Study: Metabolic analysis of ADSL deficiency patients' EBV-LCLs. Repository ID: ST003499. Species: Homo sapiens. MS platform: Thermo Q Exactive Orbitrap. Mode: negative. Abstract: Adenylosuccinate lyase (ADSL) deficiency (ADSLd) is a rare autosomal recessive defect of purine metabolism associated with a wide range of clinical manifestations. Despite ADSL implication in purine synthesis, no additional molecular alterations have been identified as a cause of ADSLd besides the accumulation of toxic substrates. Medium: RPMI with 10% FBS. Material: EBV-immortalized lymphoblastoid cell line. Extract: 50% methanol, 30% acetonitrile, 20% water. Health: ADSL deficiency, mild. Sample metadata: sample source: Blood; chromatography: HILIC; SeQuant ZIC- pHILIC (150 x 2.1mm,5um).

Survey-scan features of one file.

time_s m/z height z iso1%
440 76.970 2.7e5 - -
440 238.025 5.4e4 - -
440 213.150 5.2e4 - -
442 159.103 6.1e4 - -
443 85.004 1.5e5 - -
443 258.982 1.4e5 - -
443 260.980 1.2e5 - -
443 242.052 1.1e5 - -
443 219.184 1.1e5 - -
443 223.028 8.9e4 - -
444 202.049 2.2e5 - -
444 71.014 1.0e5 - -
444 308.013 9.6e4 - -
445 115.040 5.3e5 1 7
445 95.980 4.4e5 - -
445 85.030 4.4e5 - -
445 128.072 6.0e4 - -
445 162.023 5.9e4 - -
445 413.978 5.5e4 - -
447 96.977 3.2e5 - -
447 219.187 1.3e5 - -
447 242.041 1.0e5 - -
447 279.233 7.0e4 - -
447 348.006 6.8e4 - -
447 83.014 5.7e4 - -
447 190.072 5.3e4 - -
449 76.970 3.5e5 - -
449 264.161 7.3e4 - -
449 227.079 7.0e4 - -
449 346.872 5.7e4 - -
449 121.070 5.2e4 - -
449 281.140 5.0e4 - -
450 134.973 7.1e4 - -
452 251.148 5.8e4 - -
452 241.108 4.8e4 - -
453 221.800 1.1e5 - -
453 219.160 5.2e4 - -
453 312.953 5.2e4 - -
454 222.098 4.7e5 1 9
454 252.109 7.3e4 - -
